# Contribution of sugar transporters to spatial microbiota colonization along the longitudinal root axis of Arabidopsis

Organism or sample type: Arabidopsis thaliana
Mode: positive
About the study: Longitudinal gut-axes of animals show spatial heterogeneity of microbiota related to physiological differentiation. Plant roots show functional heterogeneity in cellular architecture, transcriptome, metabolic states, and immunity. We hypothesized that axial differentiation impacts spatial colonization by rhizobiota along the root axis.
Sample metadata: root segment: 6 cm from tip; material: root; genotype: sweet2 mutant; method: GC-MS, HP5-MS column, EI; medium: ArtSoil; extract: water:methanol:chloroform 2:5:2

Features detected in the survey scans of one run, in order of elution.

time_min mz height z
20.11 169.1 4.0e3 -
20.11 143.0 3.9e3 -
20.11 85.1 3.8e3 -
20.11 156.1 3.6e3 -
20.11 112.1 3.4e3 -
20.11 229.1 3.0e3 -
20.11 81.0 2.9e3 -
20.11 91.0 2.5e3 -
20.11 123.1 2.4e3 -
20.11 228.1 2.4e3 -
20.11 215.0 2.2e3 -
20.11 129.0 8.9e3 -
20.11 111.1 7.5e3 -
20.11 98.0 3.5e3 -
20.11 139.1 3.2e3 -
20.11 157.1 3.0e3 -
20.11 84.1 2.9e3 -
20.11 173.0 2.8e3 -
20.11 204.1 1.5e4 -
20.11 117.0 7.7e3 -
20.11 185.1 5.4e3 1
20.11 205.1 4.1e3 -
20.11 109.0 2.9e3 -
20.11 82.0 2.7e3 -
20.11 297.2 2.5e3 -
20.11 99.1 2.4e3 -
20.11 386.2 2.1e3 1
20.15 197.0 2.8e3 -
20.16 314.1 2.5e3 -
20.25 361.1 5.2e3 1
20.33 221.0 8.5e3 1
20.33 295.1 4.2e3 -
20.33 369.1 2.7e3 -
20.51 169.0 3.1e3 -
20.52 242.1 1.1e4 -
20.52 314.1 7.9e3 1
20.52 243.1 4.5e3 -
20.52 450.2 2.5e3 -
20.52 361.2 7.4e3 1
20.54 355.1 5.4e3 1
20.54 451.1 3.4e3 1
20.54 259.1 4.3e3 1
20.54 349.1 2.5e3 -
20.54 348.1 6.0e3 -
20.57 83.1 5.9e3 -
20.57 166.0 2.6e3 -
20.58 112.1 1.1e4 -
20.58 71.1 1.1e4 -
20.58 70.1 9.9e3 -
20.58 98.1 5.2e3 -
20.58 84.1 4.6e3 -
20.58 97.0 4.0e3 -
20.58 139.1 3.9e3 1
20.58 297.2 3.7e3 1
20.58 184.0 2.1e3 -
20.58 113.1 6.2e3 1
20.58 169.0 4.7e3 -
20.58 143.0 4.7e3 -
20.58 203.1 3.7e3 -
20.58 271.1 3.4e3 1
20.58 158.1 2.6e3 -
20.58 157.0 2.4e3 -
20.58 125.0 2.4e3 -
20.58 191.1 1.5e4 1
20.58 243.1 3.5e3 -
20.58 117.0 5.9e3 -
20.58 319.1 3.2e3 -
20.59 161.0 2.3e3 -
20.59 116.0 2.2e3 -
20.66 205.1 7.7e3 -
20.67 271.1 3.8e3 1
20.67 333.1 2.6e3 -
20.67 245.0 2.2e3 -
20.67 169.0 3.9e3 1
20.67 206.1 3.7e3 -
20.67 243.1 3.2e3 -
20.67 494.2 2.8e3 1
20.67 189.0 2.7e3 -
20.72 117.0 1.2e4 1
20.72 425.4 9.1e3 1
20.72 361.2 8.9e3 1
20.72 129.0 7.2e3 -
20.72 132.0 6.8e3 -
20.72 440.4 2.7e3 1
20.72 145.0 6.7e3 -
20.72 201.0 2.5e3 -
20.74 205.0 6.0e3 -
20.74 269.0 2.7e3 -
20.74 296.1 9.6e3 -
20.74 401.0 8.9e3 1
20.74 265.0 6.2e3 1
20.74 297.1 5.7e3 1
20.74 399.0 4.0e3 1
20.74 268.0 4.0e3 -
20.74 475.0 3.2e3 1
20.74 417.0 3.0e3 1
20.74 359.0 2.4e3 1
20.74 369.1 1.4e4 1
20.74 504.1 1.4e4 -
20.74 267.0 1.1e4 -
20.74 415.0 9.3e3 1
20.74 505.1 9.2e3 1
20.74 327.0 8.8e3 1
20.74 325.0 5.7e3 1
20.74 279.0 5.1e3 -
20.74 339.0 3.6e3 -
20.74 489.1 2.9e3 1
20.74 403.0 2.8e3 1
20.74 461.0 2.6e3 1
20.74 280.0 2.3e3 -
20.74 577.1 2.1e3 1
20.85 204.1 8.7e3 -
20.85 361.2 6.3e3 1
20.93 271.1 2.5e3 1
20.94 361.1 7.7e3 1
20.94 169.0 2.7e3 -
20.99 451.1 2.4e3 1
21.00 361.1 8.3e3 1
21.00 312.1 3.5e3 -
21.00 243.1 2.8e3 -
21.00 169.1 2.6e3 -
21.01 271.0 2.4e3 -
21.05 197.0 2.4e3 -
21.07 361.2 9.1e3 1
21.10 221.1 8.7e3 -
21.11 295.1 4.4e3 -
21.11 369.1 2.8e3 1
21.11 222.0 2.4e3 -
21.11 112.1 3.1e3 -
21.11 157.0 2.9e3 -
21.11 173.0 2.3e3 -
21.12 117.0 6.7e3 -
21.12 97.1 6.5e3 -
21.12 247.1 5.8e3 1
21.12 98.1 4.8e3 -
21.12 85.1 4.4e3 -
21.12 95.1 4.4e3 -
21.12 132.0 3.6e3 -
21.12 229.1 3.3e3 -
21.12 70.0 3.1e3 -
21.12 82.0 3.1e3 -
21.12 156.1 3.1e3 -
21.12 84.0 2.8e3 -
21.12 123.0 2.4e3 -
21.12 172.0 2.2e3 -
21.12 137.1 2.1e3 -
21.12 201.1 1.2e4 1
21.12 341.2 8.6e3 1
21.12 129.1 7.9e3 -
21.12 357.3 7.4e3 1
21.12 111.1 6.7e3 -
21.12 71.1 6.0e3 -
21.12 213.1 5.6e3 -
21.12 83.1 5.4e3 -
21.12 145.1 4.8e3 -
21.12 143.0 4.4e3 -
21.12 159.0 4.2e3 1
21.12 139.1 3.8e3 -
21.12 109.1 3.1e3 -
21.12 113.1 3.1e3 -
21.12 325.2 2.8e3 -
21.12 246.1 2.7e3 -
21.12 99.1 2.5e3 -
21.12 215.1 2.5e3 1
21.12 67.0 2.5e3 -
21.12 154.1 2.1e3 -
21.12 266.1 2.1e3 -
21.12 497.4 2.3e3 1
21.18 361.2 1.0e4 1
21.18 271.1 2.4e3 -
21.19 109.1 4.1e3 -
21.19 117.0 9.0e3 -
21.19 71.1 8.1e3 -
21.19 145.1 7.1e3 -
21.19 213.1 7.0e3 1
21.19 247.1 6.7e3 1
21.19 143.0 5.9e3 1
21.19 70.1 5.3e3 -
21.19 229.1 5.3e3 -
21.19 231.1 5.1e3 -
21.19 169.1 5.1e3 -
21.19 113.1 4.5e3 -
21.19 139.1 4.4e3 -
21.19 81.0 4.3e3 -
21.19 172.0 4.0e3 -
21.19 228.1 4.0e3 -
21.19 123.1 3.2e3 -
21.19 171.0 3.2e3 -
21.19 497.4 2.9e3 1
21.19 154.0 2.5e3 -
21.19 138.0 2.3e3 -
21.19 116.0 2.1e3 -
21.20 201.1 1.5e4 1
21.20 341.3 1.2e4 1
21.20 357.3 1.1e4 1
21.20 111.1 1.0e4 -
21.20 129.0 9.8e3 -
21.20 97.1 8.7e3 -
21.20 83.1 7.8e3 -
21.20 159.0 7.2e3 -
21.20 95.1 6.0e3 -
21.20 98.0 5.8e3 -
21.20 132.0 4.7e3 -
21.20 112.1 4.6e3 -
21.20 246.1 4.3e3 -
21.20 84.1 4.2e3 -
21.20 157.0 3.8e3 -
21.20 173.1 3.6e3 -
21.20 82.0 3.3e3 -
21.20 215.1 3.2e3 -
21.20 266.2 3.1e3 -
21.20 170.1 3.0e3 -
21.20 125.1 2.4e3 -
21.20 146.1 2.2e3 -
21.20 131.0 9.7e3 -
21.20 85.1 5.8e3 -
21.20 67.0 2.9e3 -
21.21 99.1 3.6e3 -
21.21 137.1 2.4e3 -
21.22 185.1 8.3e3 1
21.22 156.0 4.7e3 -
21.22 324.2 3.3e3 -
21.22 395.3 3.2e3 1
21.22 325.2 3.1e3 -
21.22 414.3 2.7e3 -
21.34 332.1 3.1e3 -
21.40 190.0 3.2e3 -
21.40 145.0 2.8e3 -
21.40 119.0 1.5e4 1
21.40 233.1 1.4e4 1
21.40 189.0 1.2e4 -
21.40 137.0 1.2e4 -
21.40 219.1 1.1e4 -
21.40 117.0 9.6e3 -
21.40 159.0 9.3e3 1
21.40 169.0 8.0e3 -
21.40 105.0 7.5e3 -
21.40 243.1 7.3e3 1
21.40 305.1 7.3e3 -
21.40 220.1 6.6e3 -
21.40 139.1 6.2e3 1
21.40 357.1 6.0e3 1
21.40 229.1 5.9e3 -
21.40 203.1 5.9e3 -
21.40 138.0 5.7e3 -
21.40 157.0 5.6e3 -
21.40 130.0 5.4e3 -
21.40 143.0 5.2e3 -
21.40 192.0 5.1e3 -
21.40 93.0 4.5e3 -
21.40 271.1 4.4e3 -
21.40 257.1 4.1e3 1
21.40 89.0 3.9e3 -
21.40 109.1 3.7e3 -
21.40 155.1 3.4e3 -
21.40 306.1 3.0e3 -
21.40 107.0 2.9e3 -
21.40 151.0 2.7e3 -
21.40 291.1 2.7e3 -
21.40 215.1 2.7e3 -
21.40 80.0 2.2e3 -
21.40 183.0 2.2e3 -
21.40 297.1 2.1e3 -
21.40 331.1 1.7e4 1
21.40 361.2 1.2e4 1
21.40 319.1 1.2e4 1
21.40 173.0 8.7e3 1
21.40 263.1 6.5e3 1
21.40 231.1 6.0e3 -
21.40 91.0 5.8e3 -
21.40 259.1 4.4e3 -
21.40 245.1 3.3e3 -
21.40 101.0 3.2e3 -
21.40 313.0 3.0e3 1
21.40 287.1 2.9e3 1
21.40 116.0 2.9e3 -
21.40 230.1 2.9e3 -
21.40 232.1 2.4e3 -
21.40 307.1 2.4e3 1
21.40 317.1 2.4e3 -
21.40 72.1 2.3e3 -
21.40 136.0 2.2e3 -
21.46 250.9 2.1e3 -
21.47 267.0 1.2e4 1
21.47 505.2 9.4e3 1
21.47 415.1 9.3e3 1
21.47 401.0 7.8e3 1
21.47 325.0 5.1e3 1
21.47 460.9 3.0e3 1
21.47 577.2 2.7e3 1
21.47 369.1 1.3e4 1
21.47 327.0 9.3e3 1
21.47 265.0 6.3e3 1
21.47 279.1 5.1e3 -
21.47 399.0 4.0e3 1
21.47 145.1 3.3e3 -
21.47 417.0 2.9e3 1
21.47 489.1 2.6e3 1
21.47 280.0 2.5e3 -
21.47 339.0 4.0e3 -
21.47 403.0 2.9e3 1
21.47 475.0 2.7e3 -
21.47 353.0 2.2e3 -
21.61 218.1 1.1e4 -
21.61 297.1 7.6e3 1
21.61 169.0 3.7e3 -
21.61 357.1 6.4e3 1
21.61 137.0 5.1e3 -
21.61 159.0 3.8e3 1
21.61 157.0 2.9e3 -
21.61 220.0 2.5e3 -
21.61 139.0 2.2e3 -
21.61 173.0 2.2e3 -
21.61 93.0 2.1e3 -
21.61 116.0 2.1e3 -
21.61 129.0 1.2e4 -
21.61 239.1 6.1e3 1
21.61 189.0 5.8e3 -
21.61 361.2 5.2e3 1
21.61 243.1 3.6e3 -
21.61 257.1 3.3e3 1
21.61 332.1 2.4e3 -
21.62 219.1 5.5e3 -
21.62 203.0 2.9e3 -
21.62 233.0 2.8e3 1
21.62 230.1 3.3e3 -
21.62 271.1 2.6e3 -
21.62 305.1 5.2e3 -
21.62 197.0 4.5e3 -
21.62 231.0 2.8e3 -
21.62 306.1 2.6e3 -
21.62 259.1 2.3e3 -
21.63 289.1 4.7e3 1
21.63 319.1 4.6e3 -
21.63 293.1 2.3e3 -
21.63 318.1 5.9e3 -
21.63 433.2 4.5e3 1
21.67 297.1 5.3e3 1
21.67 179.0 4.2e3 -
21.77 145.0 2.0e3 -
21.83 369.1 2.8e3 1
21.83 221.1 8.9e3 1
21.83 295.1 4.4e3 1
21.94 72.0 2.1e3 -
21.94 317.1 2.1e3 -
21.95 117.0 9.7e3 1
21.95 143.0 4.3e3 -
21.95 101.0 3.6e3 -
21.95 89.0 3.5e3 -
21.95 241.0 2.9e3 -
21.95 237.1 2.8e3 -
21.95 234.1 2.3e3 -
21.95 183.0 2.2e3 -
21.95 295.0 2.1e3 -
21.95 450.2 1.8e4 1
21.95 205.1 1.5e4 -
21.95 131.0 1.1e4 -
21.95 309.1 1.1e4 1
21.95 331.1 1.1e4 1
21.95 219.1 1.0e4 1
21.95 319.1 9.6e3 1
21.95 245.1 8.0e3 1
21.95 189.1 7.3e3 -
21.95 232.1 7.0e3 -
21.95 229.1 6.8e3 -
21.95 293.1 6.4e3 -
21.95 231.1 6.3e3 -
21.95 157.0 6.2e3 -
21.95 192.0 5.9e3 -
21.95 203.1 5.4e3 -
21.95 235.1 5.2e3 -
21.95 130.0 5.1e3 -
21.95 294.1 4.8e3 -
21.95 155.1 4.6e3 -
21.95 236.1 4.6e3 -
21.95 257.0 4.1e3 1
21.95 161.0 3.4e3 -
21.95 230.1 3.3e3 -
21.95 333.1 3.2e3 1
21.95 252.0 3.1e3 -
21.95 233.0 3.0e3 -
21.95 259.0 2.7e3 -
21.95 116.0 2.5e3 -
21.95 145.0 2.5e3 -
21.95 251.0 2.4e3 -
21.95 291.1 2.4e3 -
21.95 113.0 2.2e3 -
21.95 132.0 2.1e3 -
21.95 162.0 2.1e3 -
21.99 230.1 6.0e3 -
21.99 305.1 5.8e3 -
21.99 318.1 5.8e3 -
21.99 433.2 5.6e3 1
21.99 293.1 3.7e3 -
21.99 306.1 2.7e3 -
22.00 434.1 2.2e3 -
22.15 354.1 6.5e3 -
22.15 339.0 3.8e3 -
22.15 403.0 2.4e3 -
22.15 341.0 1.8e4 1
